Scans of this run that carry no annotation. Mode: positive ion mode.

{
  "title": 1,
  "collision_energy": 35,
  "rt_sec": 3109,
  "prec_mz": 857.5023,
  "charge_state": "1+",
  "peaks": [[437.9151, 2], [533.2723, 100], [534.2942, 30], [535.3252, 2], [553.2975, 5], [565.2568, 97], [566.2832, 22], [695.4792, 4], [837.5717, 10], [838.3812, 3]]
}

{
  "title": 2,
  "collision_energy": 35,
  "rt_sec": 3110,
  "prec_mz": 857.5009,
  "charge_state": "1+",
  "peaks": [[533.2411, 100], [534.2900, 21], [553.5584, 6], [565.2832, 93], [566.3137, 21], [695.5192, 3], [837.3385, 4], [838.0526, 6], [840.5045, 2]]
}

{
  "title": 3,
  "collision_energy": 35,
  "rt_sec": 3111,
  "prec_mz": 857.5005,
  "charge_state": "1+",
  "peaks": [[533.3097, 97], [534.2545, 23], [553.4369, 3], [565.2704, 100], [566.2740, 23], [695.4590, 3], [837.3550, 6], [838.0601, 5], [840.3123, 3]]
}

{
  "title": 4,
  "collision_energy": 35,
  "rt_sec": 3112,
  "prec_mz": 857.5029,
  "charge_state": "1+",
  "peaks": [[533.2684, 100], [534.2606, 26], [553.4066, 5], [565.2604, 96], [566.2905, 30], [837.2755, 2], [837.9014, 5]]
}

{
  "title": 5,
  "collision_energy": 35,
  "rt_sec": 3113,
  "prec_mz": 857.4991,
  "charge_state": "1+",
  "peaks": [[533.2556, 96], [534.2285, 26], [553.2869, 2], [565.2963, 100], [566.2878, 22], [695.4598, 4], [837.5309, 4], [840.2346, 2]]
}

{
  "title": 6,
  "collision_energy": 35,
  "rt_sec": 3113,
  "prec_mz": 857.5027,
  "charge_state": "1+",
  "peaks": [[533.2875, 97], [534.2789, 22], [553.2772, 2], [565.2631, 100], [566.2422, 25], [837.6035, 5]]
}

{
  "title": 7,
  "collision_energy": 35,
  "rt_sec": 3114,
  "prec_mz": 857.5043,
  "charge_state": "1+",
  "peaks": [[533.3049, 74], [534.2749, 19], [565.2844, 100], [566.2979, 22], [695.5194, 2], [837.6218, 5]]
}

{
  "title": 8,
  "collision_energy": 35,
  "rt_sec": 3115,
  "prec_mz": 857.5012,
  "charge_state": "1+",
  "peaks": [[533.2488, 94], [534.2867, 21], [553.4250, 4], [565.2195, 100], [566.2709, 28], [695.4144, 3], [837.5684, 6], [838.2330, 2]]
}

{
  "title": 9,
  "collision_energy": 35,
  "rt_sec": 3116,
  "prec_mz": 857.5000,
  "peaks": [[533.2689, 82], [534.3566, 20], [553.3777, 5], [565.2287, 100], [566.2419, 25], [695.4214, 2], [837.7847, 4]]
}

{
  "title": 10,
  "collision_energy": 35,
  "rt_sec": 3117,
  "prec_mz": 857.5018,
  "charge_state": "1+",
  "peaks": [[533.2135, 85], [534.3685, 18], [553.3774, 4], [565.3013, 100], [566.2780, 27], [837.6714, 6]]
}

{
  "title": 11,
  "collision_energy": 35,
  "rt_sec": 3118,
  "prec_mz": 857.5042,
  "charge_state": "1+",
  "peaks": [[533.3064, 76], [534.3062, 20], [553.3849, 7], [565.2867, 100], [566.3279, 24], [695.6218, 2], [837.6000, 4]]
}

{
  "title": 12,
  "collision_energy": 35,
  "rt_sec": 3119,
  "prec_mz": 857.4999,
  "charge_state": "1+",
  "peaks": [[533.2794, 77], [534.3039, 19], [553.3921, 5], [565.2840, 100], [566.2717, 24], [695.4037, 2], [837.5449, 7], [838.5242, 3], [840.3983, 2]]
}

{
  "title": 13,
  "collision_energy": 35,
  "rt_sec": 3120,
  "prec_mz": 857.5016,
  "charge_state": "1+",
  "peaks": [[533.2703, 85], [534.3218, 20], [553.5380, 7], [565.2826, 100], [566.2380, 24], [695.5212, 3], [837.3101, 4], [837.9492, 6], [839.1224, 2], [840.2585, 3]]
}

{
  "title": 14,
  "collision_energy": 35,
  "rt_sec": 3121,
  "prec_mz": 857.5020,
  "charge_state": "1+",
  "peaks": [[533.2499, 75], [534.2407, 16], [553.4474, 9], [565.2931, 100], [566.3079, 22], [695.4182, 2], [837.2963, 8], [838.0555, 6], [840.3578, 3]]
}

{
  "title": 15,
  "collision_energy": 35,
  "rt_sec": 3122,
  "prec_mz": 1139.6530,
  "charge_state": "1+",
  "peaks": [[1010.5439, 3], [1011.5800, 2], [1053.4661, 3], [1054.6815, 2], [1079.6265, 4], [1081.5776, 100], [1082.5746, 58], [1083.5002, 2], [1111.5894, 3], [1121.5699, 36], [1122.5984, 26]]
}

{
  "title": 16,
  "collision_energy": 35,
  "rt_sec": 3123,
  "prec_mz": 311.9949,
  "peaks": [[177.0130, 15], [202.0438, 11], [204.0254, 35], [205.9862, 8], [209.1232, 8], [210.1024, 8], [211.1235, 11], [244.0382, 26], [245.2682, 18], [246.0621, 100], [247.0380, 38], [248.0246, 26], [267.9652, 29], [268.9883, 15], [270.0032, 42], [282.0037, 81], [283.0815, 31], [284.0190, 74]]
}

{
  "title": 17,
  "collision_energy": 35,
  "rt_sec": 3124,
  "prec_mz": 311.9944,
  "peaks": [[177.0671, 10], [203.9936, 30], [205.9690, 13], [209.2292, 9], [210.1315, 11], [211.1899, 10], [244.0443, 12], [245.1616, 16], [246.0400, 88], [247.1056, 45], [248.0645, 34], [267.9778, 16], [268.9064, 18], [269.9275, 60], [281.9360, 43], [283.0037, 37], [283.9807, 100], [284.9911, 11]]
}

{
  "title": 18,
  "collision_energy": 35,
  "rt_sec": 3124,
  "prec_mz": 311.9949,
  "peaks": [[177.0604, 12], [203.9784, 35], [206.0419, 12], [209.0686, 12], [211.1710, 11], [244.0617, 18], [245.0861, 16], [246.0643, 100], [247.0648, 44], [248.0610, 41], [249.1479, 10], [267.9292, 18], [268.9471, 21], [269.9365, 60], [282.0039, 47], [283.0980, 36], [284.0540, 97], [285.1088, 12]]
}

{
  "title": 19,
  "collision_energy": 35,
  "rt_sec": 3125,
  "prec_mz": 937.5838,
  "peaks": [[405.2236, 3], [497.3026, 5], [519.3033, 8], [659.4049, 43], [660.3682, 14], [681.3588, 100], [682.3645, 34], [683.4181, 2], [775.5891, 10], [776.6526, 4], [917.4054, 2]]
}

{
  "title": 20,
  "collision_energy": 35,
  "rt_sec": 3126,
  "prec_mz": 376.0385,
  "peaks": [[307.9013, 100], [308.9929, 12]]
}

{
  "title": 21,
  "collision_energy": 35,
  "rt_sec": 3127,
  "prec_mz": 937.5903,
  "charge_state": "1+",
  "peaks": [[405.1662, 2], [497.3896, 4], [519.3275, 7], [659.3805, 36], [660.4326, 12], [681.3235, 100], [682.3347, 27], [775.4896, 7], [776.5596, 3]]
}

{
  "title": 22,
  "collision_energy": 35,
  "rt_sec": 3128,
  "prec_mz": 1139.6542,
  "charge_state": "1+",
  "peaks": [[1010.5349, 4], [1011.4376, 2], [1053.5673, 2], [1079.6194, 6], [1080.9348, 10], [1081.5865, 100], [1082.6112, 66], [1083.5107, 7], [1111.4921, 4], [1112.4784, 3], [1121.0582, 4], [1121.6625, 37], [1122.6146, 30]]
}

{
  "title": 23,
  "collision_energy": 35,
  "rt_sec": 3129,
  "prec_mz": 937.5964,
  "peaks": [[405.2331, 3], [497.3203, 3], [519.2834, 6], [520.3263, 2], [659.3004, 39], [660.4028, 13], [681.2950, 100], [682.3029, 31], [775.5424, 8], [776.5654, 4]]
}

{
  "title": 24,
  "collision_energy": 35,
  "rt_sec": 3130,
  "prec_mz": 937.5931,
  "peaks": [[405.1889, 3], [497.2877, 3], [519.3229, 6], [659.3668, 42], [660.3665, 10], [681.3114, 100], [682.3239, 29], [775.5054, 10], [776.5872, 3]]
}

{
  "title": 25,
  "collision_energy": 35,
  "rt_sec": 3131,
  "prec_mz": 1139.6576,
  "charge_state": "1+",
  "peaks": [[1010.4178, 4], [1053.6158, 2], [1054.6276, 2], [1079.6678, 5], [1081.5569, 100], [1082.6112, 57], [1083.5244, 5], [1111.6102, 3], [1112.5966, 2], [1121.6584, 41], [1122.6014, 25]]
}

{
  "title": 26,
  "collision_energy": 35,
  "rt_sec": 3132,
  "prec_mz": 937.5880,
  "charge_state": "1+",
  "peaks": [[347.2063, 2], [405.1902, 2], [497.2992, 4], [519.2974, 5], [659.3185, 41], [660.3038, 10], [681.3464, 100], [682.3783, 31], [775.5654, 8], [776.6200, 3]]
}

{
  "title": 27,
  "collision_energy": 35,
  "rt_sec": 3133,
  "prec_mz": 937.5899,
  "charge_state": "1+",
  "peaks": [[405.1074, 3], [497.3032, 4], [519.3544, 7], [520.4709, 2], [659.3328, 41], [660.4108, 12], [681.3462, 100], [682.3654, 33], [775.4786, 9], [776.4740, 4], [841.3031, 2]]
}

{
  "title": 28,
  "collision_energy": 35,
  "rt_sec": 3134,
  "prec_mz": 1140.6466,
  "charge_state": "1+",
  "peaks": [[1010.5000, 3], [1011.5037, 2], [1053.6499, 3], [1081.5750, 100], [1082.6390, 66], [1083.6056, 31], [1084.5787, 3], [1111.5122, 3], [1112.5763, 2], [1121.6012, 40], [1122.6875, 21], [1123.6926, 14]]
}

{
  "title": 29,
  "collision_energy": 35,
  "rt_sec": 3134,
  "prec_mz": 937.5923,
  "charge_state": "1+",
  "peaks": [[497.3692, 4], [519.2980, 7], [659.3240, 41], [660.3926, 12], [681.3860, 100], [682.3663, 29], [775.5238, 10], [776.5238, 3]]
}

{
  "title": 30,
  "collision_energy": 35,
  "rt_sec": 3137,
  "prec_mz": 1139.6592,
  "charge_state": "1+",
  "peaks": [[1010.5126, 3], [1011.5219, 2], [1053.4993, 3], [1079.6968, 4], [1081.5576, 100], [1082.6028, 58], [1111.5485, 3], [1119.8939, 2], [1121.6285, 38], [1122.6143, 25]]
}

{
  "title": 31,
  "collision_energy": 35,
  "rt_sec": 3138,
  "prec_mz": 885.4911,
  "peaks": [[533.2571, 100], [534.3131, 26], [593.2939, 39], [594.3475, 12], [723.4467, 3], [825.4685, 18], [826.5939, 8], [866.5286, 5], [867.4406, 2]]
}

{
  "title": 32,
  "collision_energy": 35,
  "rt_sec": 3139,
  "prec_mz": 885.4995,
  "peaks": [[533.2568, 100], [534.2565, 23], [593.2548, 43], [594.2151, 11], [723.4900, 2], [825.4774, 19], [826.4291, 8]]
}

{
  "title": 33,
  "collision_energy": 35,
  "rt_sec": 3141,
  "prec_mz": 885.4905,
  "peaks": [[533.2002, 100], [534.2129, 23], [593.2958, 54], [594.3711, 15], [723.4911, 2], [825.4768, 19], [826.4994, 9], [848.2795, 2], [866.5681, 4]]
}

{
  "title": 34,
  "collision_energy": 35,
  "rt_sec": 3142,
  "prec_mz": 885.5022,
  "peaks": [[375.1166, 2], [533.2446, 100], [534.1942, 29], [535.2293, 2], [593.2932, 67], [594.2966, 17], [723.4148, 3], [825.4614, 23], [826.4701, 12], [848.9193, 3], [866.5310, 3]]
}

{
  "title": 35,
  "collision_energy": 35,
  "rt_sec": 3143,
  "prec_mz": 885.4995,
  "peaks": [[375.2475, 2], [533.2589, 100], [534.2563, 28], [535.2585, 3], [593.2203, 70], [594.3040, 21], [825.4109, 24], [826.4875, 9], [866.6183, 4], [867.4659, 4]]
}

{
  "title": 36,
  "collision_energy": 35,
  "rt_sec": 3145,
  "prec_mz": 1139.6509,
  "peaks": [[1010.5332, 3], [1053.5569, 3], [1054.7058, 2], [1079.6942, 6], [1081.5009, 100], [1082.5725, 57], [1083.6770, 5], [1111.6200, 3], [1121.5944, 41], [1122.5541, 24]]
}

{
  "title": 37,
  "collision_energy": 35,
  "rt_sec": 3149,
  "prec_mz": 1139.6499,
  "peaks": [[1010.4918, 4], [1011.5549, 2], [1053.5620, 3], [1054.5996, 3], [1079.6520, 7], [1081.5081, 100], [1082.6152, 56], [1083.5867, 5], [1111.7661, 2], [1121.5769, 41], [1122.5664, 24], [1123.6769, 2]]
}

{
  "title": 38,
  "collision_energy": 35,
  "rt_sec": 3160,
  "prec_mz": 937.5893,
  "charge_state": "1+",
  "peaks": [[405.1566, 2], [497.3016, 4], [519.3527, 7], [659.3574, 44], [660.3495, 12], [681.3121, 100], [682.3174, 34], [775.4675, 8], [776.5737, 4]]
}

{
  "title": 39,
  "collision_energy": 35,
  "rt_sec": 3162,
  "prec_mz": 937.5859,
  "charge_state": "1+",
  "peaks": [[405.2448, 3], [497.3117, 4], [519.3274, 6], [520.3992, 2], [659.3342, 37], [660.4375, 12], [681.3448, 100], [682.3582, 31], [775.4762, 7], [776.5457, 4]]
}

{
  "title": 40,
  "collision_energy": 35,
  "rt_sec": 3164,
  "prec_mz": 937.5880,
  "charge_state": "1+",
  "peaks": [[497.4111, 4], [519.3131, 8], [659.3380, 42], [660.3492, 11], [681.2950, 100], [682.3354, 32], [775.4824, 8], [776.4523, 3]]
}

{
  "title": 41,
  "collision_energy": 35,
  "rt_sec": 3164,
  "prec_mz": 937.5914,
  "peaks": [[405.0844, 3], [497.3541, 3], [519.2832, 7], [659.4175, 44], [660.3810, 11], [681.3232, 100], [682.3648, 28], [775.5438, 6], [776.5764, 4]]
}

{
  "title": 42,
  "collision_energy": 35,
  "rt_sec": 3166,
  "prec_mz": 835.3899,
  "peaks": [[577.2482, 24], [605.4389, 31], [606.3943, 30], [607.3218, 21], [696.9344, 21], [702.3368, 20], [714.0021, 36], [752.4501, 48], [775.5581, 44], [788.0063, 21], [793.9989, 31], [802.6248, 80], [803.4829, 20], [816.3828, 45], [817.2028, 41], [818.6404, 25], [824.8011, 100], [825.6726, 76]]
}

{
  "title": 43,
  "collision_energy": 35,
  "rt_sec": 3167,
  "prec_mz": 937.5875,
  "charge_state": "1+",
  "peaks": [[405.1647, 3], [497.3137, 4], [519.3286, 7], [659.3745, 39], [660.3950, 11], [681.3593, 100], [682.3301, 27], [775.4719, 8], [776.5154, 3]]
}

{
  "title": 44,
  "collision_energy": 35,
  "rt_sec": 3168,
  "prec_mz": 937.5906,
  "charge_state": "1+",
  "peaks": [[405.1531, 2], [497.2773, 3], [519.3336, 7], [520.3689, 2], [659.3862, 36], [660.4499, 10], [681.3386, 100], [682.3144, 28], [775.5547, 8], [776.6735, 4]]
}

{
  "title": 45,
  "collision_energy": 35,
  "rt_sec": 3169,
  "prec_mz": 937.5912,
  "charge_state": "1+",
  "peaks": [[405.2260, 2], [497.3039, 5], [519.3009, 7], [520.3897, 2], [659.2836, 40], [660.3252, 12], [681.3257, 100], [682.3416, 29], [775.4866, 7], [776.5770, 4]]
}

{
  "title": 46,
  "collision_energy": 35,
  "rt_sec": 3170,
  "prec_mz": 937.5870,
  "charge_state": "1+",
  "peaks": [[347.1608, 2], [405.1360, 3], [497.3603, 4], [519.2448, 6], [520.3213, 2], [659.3540, 38], [660.4259, 11], [681.3304, 100], [682.3546, 35], [775.4507, 7], [776.5475, 3]]
}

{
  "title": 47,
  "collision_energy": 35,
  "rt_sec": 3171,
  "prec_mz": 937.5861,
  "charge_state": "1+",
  "peaks": [[405.2293, 2], [497.3657, 5], [519.2948, 8], [520.2784, 2], [659.3491, 43], [660.3502, 11], [681.3506, 100], [682.3032, 32], [775.5115, 9], [776.5298, 3]]
}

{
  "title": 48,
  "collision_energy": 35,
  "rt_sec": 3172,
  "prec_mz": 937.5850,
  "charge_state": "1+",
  "peaks": [[347.1645, 2], [405.1261, 2], [497.3485, 4], [519.3004, 8], [659.3569, 41], [660.3982, 10], [681.3873, 100], [682.3409, 33], [775.4583, 8], [776.4613, 4]]
}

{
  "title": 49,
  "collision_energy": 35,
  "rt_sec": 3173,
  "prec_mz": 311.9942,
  "peaks": [[177.1210, 10], [204.0063, 34], [205.0610, 9], [206.0123, 9], [209.0771, 11], [210.1736, 9], [244.0173, 19], [245.0365, 12], [246.0303, 100], [247.0797, 40], [248.0383, 35], [267.9462, 14], [268.9499, 17], [269.9102, 56], [281.9349, 55], [282.9494, 28], [283.9781, 97], [284.9801, 13]]
}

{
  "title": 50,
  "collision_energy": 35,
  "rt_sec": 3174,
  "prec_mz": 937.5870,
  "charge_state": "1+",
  "peaks": [[405.1832, 3], [497.2419, 3], [519.2684, 9], [520.2695, 2], [659.3793, 38], [660.3805, 12], [681.2969, 100], [682.3527, 28], [775.5034, 7], [776.4722, 3]]
}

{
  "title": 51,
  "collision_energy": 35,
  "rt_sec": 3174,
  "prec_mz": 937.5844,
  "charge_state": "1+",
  "peaks": [[405.1198, 2], [497.2888, 4], [519.4011, 6], [659.3739, 42], [660.4656, 11], [681.3150, 100], [682.3227, 29], [775.5383, 7], [776.5338, 4]]
}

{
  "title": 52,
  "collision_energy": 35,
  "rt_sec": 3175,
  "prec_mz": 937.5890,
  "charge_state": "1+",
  "peaks": [[405.1555, 2], [497.2408, 3], [519.3431, 6], [520.4243, 2], [659.3562, 38], [660.3409, 11], [681.3519, 100], [682.4125, 29], [775.4908, 11], [776.5614, 4]]
}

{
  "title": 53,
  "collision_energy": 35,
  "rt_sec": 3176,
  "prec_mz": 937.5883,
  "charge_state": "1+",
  "peaks": [[405.2355, 2], [497.3887, 4], [519.3202, 6], [659.3208, 39], [660.3232, 11], [681.3541, 100], [682.4274, 30], [775.4884, 9], [776.6046, 2]]
}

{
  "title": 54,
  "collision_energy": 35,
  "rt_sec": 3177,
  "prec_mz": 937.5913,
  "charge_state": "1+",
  "peaks": [[404.9887, 4], [497.3233, 3], [519.3456, 9], [659.2943, 49], [660.3431, 11], [681.3615, 100], [682.4429, 32], [775.4557, 8], [776.5145, 3]]
}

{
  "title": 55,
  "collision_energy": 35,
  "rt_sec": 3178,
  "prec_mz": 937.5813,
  "peaks": [[497.2801, 3], [519.3246, 8], [659.3715, 39], [660.4402, 12], [681.3589, 100], [682.3685, 31], [775.5530, 7], [776.5248, 3]]
}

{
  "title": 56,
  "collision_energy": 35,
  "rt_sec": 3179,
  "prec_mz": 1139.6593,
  "peaks": [[1010.5957, 3], [1011.5419, 3], [1053.6453, 3], [1054.7106, 2], [1079.6611, 6], [1081.5533, 100], [1082.5978, 63], [1083.6912, 6], [1091.4156, 2], [1111.5917, 2], [1121.5651, 45], [1122.6034, 23]]
}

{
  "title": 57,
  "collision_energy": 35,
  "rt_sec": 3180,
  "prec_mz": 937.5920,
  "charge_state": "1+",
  "peaks": [[405.1348, 3], [497.2974, 3], [519.3066, 8], [659.3622, 43], [660.4072, 11], [681.3258, 100], [682.4103, 27], [775.5392, 8], [776.5043, 4]]
}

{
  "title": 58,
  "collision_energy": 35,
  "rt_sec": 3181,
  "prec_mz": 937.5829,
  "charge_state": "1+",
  "peaks": [[405.1777, 3], [497.2799, 4], [519.3063, 8], [520.3462, 2], [659.3378, 39], [660.3751, 10], [681.3414, 100], [682.4267, 30], [775.4528, 9], [776.5740, 3]]
}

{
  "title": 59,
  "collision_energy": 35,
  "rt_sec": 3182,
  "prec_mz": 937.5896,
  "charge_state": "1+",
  "peaks": [[405.2596, 2], [497.3587, 3], [519.3054, 8], [659.3676, 39], [660.3500, 14], [681.3755, 100], [682.3514, 28], [775.4965, 7], [776.5834, 4]]
}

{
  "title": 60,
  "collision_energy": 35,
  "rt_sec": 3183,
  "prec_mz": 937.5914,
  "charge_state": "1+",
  "peaks": [[405.1556, 3], [497.4148, 4], [519.2770, 7], [659.3224, 40], [660.4711, 12], [681.3716, 100], [682.3638, 32], [775.4957, 8], [776.6005, 3]]
}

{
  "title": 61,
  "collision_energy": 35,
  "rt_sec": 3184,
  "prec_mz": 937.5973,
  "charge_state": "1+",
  "peaks": [[405.1896, 3], [497.2595, 4], [519.3466, 9], [659.3990, 41], [660.3685, 12], [681.2526, 100], [682.3484, 29], [775.5221, 8], [776.5272, 4]]
}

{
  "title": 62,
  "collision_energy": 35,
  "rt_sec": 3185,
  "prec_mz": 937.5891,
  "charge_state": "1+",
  "peaks": [[497.3554, 4], [519.2568, 7], [659.3393, 41], [660.3951, 8], [681.3521, 100], [682.3636, 29], [775.6007, 8], [776.6151, 3]]
}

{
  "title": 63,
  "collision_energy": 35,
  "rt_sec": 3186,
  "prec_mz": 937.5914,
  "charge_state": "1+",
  "peaks": [[405.1950, 3], [497.3991, 3], [519.3712, 6], [520.4182, 2], [659.3668, 40], [660.4271, 11], [681.3766, 100], [682.3433, 28], [775.4919, 6]]
}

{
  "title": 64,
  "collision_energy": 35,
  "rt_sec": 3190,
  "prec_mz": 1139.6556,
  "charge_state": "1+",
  "peaks": [[1010.4912, 4], [1011.6464, 4], [1053.5930, 3], [1054.4762, 2], [1079.5477, 6], [1080.4828, 4], [1081.5638, 100], [1082.5787, 58], [1083.5399, 6], [1111.6366, 3], [1112.6505, 3], [1121.5583, 46], [1122.5778, 25], [1123.7241, 3]]
}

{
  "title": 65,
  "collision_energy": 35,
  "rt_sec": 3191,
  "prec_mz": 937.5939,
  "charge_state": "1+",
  "peaks": [[347.1949, 2], [405.0996, 3], [497.2536, 4], [519.3300, 7], [520.3671, 3], [659.3181, 39], [660.3347, 11], [681.2953, 100], [682.2846, 32], [775.4576, 9], [776.5782, 3]]
}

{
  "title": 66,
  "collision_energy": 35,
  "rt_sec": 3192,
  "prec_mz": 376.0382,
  "peaks": [[307.9455, 100], [308.9219, 11]]
}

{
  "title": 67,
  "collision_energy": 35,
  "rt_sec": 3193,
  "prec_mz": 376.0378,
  "peaks": [[307.9711, 100], [308.9871, 13]]
}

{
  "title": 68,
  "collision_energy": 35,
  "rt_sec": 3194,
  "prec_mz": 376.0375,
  "peaks": [[307.9371, 100], [309.0325, 12]]
}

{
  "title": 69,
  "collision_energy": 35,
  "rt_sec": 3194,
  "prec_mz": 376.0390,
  "peaks": [[307.9436, 100], [308.9433, 11]]
}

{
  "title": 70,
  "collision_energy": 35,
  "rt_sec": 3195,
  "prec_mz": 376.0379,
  "peaks": [[307.9872, 100], [308.9771, 11]]
}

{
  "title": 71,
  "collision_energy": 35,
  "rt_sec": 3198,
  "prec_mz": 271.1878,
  "peaks": [[167.9361, 8], [175.0567, 3], [176.0735, 9], [203.9852, 14], [205.0428, 5], [206.2410, 3], [215.1214, 4], [227.0403, 8], [227.8859, 2], [229.1030, 11], [229.8877, 45], [231.0055, 8], [240.3004, 2], [241.9521, 100], [242.9902, 4], [244.0858, 6]]
}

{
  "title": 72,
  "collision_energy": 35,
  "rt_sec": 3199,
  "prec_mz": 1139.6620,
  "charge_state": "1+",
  "peaks": [[1010.5603, 4], [1011.5800, 3], [1053.5272, 2], [1079.6782, 5], [1081.5214, 100], [1082.5817, 58], [1111.6833, 3], [1112.7229, 2], [1121.5540, 42], [1122.6476, 25]]
}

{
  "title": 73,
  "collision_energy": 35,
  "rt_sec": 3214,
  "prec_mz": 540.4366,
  "peaks": [[327.1523, 100], [328.2661, 14], [439.9436, 9], [481.5886, 10], [482.7667, 16], [483.4286, 15], [491.4098, 16], [493.1209, 21], [494.0002, 10], [494.9640, 18], [496.3994, 13], [505.9099, 9], [509.5124, 12], [517.1996, 18], [520.9954, 10], [522.3171, 10], [523.1621, 33], [527.5403, 8]]
}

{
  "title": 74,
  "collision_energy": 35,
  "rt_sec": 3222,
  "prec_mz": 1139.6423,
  "peaks": [[1010.4229, 5], [1053.5466, 3], [1054.6487, 3], [1079.7572, 5], [1081.5793, 100], [1082.6375, 53], [1083.6768, 3], [1111.6443, 3], [1121.6289, 37], [1122.6350, 20]]
}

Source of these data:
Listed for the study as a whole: Arabidopsis thaliana, blank sample
Acquired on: LTQ-FT (Thermo Fisher Scientific)
Sample: organism: Arabidopsis thaliana; genotype: wild-type; tissue: leaf
Project: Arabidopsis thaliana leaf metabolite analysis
